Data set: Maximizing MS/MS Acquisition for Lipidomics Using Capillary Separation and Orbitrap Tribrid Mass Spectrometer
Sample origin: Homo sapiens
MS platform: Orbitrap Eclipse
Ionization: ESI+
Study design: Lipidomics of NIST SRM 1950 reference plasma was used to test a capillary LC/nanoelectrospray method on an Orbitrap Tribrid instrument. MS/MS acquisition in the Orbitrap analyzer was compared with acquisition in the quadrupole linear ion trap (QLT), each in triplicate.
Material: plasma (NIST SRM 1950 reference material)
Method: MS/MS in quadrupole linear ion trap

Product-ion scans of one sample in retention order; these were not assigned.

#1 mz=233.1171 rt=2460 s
57.002:100 58.961:33 93.057:33 95.043:45 149.083:33 163.103:40 177.084:60 187.141:35 191.183:33 215.058:55

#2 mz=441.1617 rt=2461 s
99.072:100 158.972:16 181.064:8 352.070:42 356.874:44 370.440:9 370.985:12 381.047:11 381.425:15 398.786:11

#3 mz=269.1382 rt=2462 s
54.905:37 57.006:78 57.944:19 71.074:49 83.082:23 88.053:21 97.054:28 99.068:100 100.080:29 158.075:66

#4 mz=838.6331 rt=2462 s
86.120:7 146.911:5 184.088:100 185.045:6 655.652:12 779.652:11

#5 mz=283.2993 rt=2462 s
54.976:13 57.038:4 88.104:43 142.099:100

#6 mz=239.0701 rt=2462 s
56.921:40 73.067:45 89.118:47 91.090:65 95.013:22 105.058:41 123.108:28 133.107:15 211.155:16 221.041:100

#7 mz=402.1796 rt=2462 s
99.008:70 167.024:24 221.065:46 222.141:52 225.019:82 226.054:92 239.082:46 240.107:56 296.099:100 300.064:36

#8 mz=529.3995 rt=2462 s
86.044:5 102.136:26 103.080:6 104.092:74 184.040:100 511.426:17

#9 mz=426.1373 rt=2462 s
56.964:15 101.054:33 202.025:13 228.998:18 271.034:18 355.052:11 355.943:100 383.467:30 383.873:49 408.329:11

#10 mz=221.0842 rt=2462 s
56.945:6 73.046:19 75.090:7 91.055:18 93.011:10 95.019:5 138.996:4 148.968:100 177.092:8 208.955:9

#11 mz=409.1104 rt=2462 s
83.104:15 95.087:15 108.983:17 149.131:19 163.090:18 229.018:100 270.743:26 271.140:66 352.966:16 382.661:17

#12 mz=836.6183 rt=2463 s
86.042:8 184.052:100 185.051:18 261.113:7 525.463:6 538.535:5 577.337:7 578.506:6 654.650:31 778.664:20
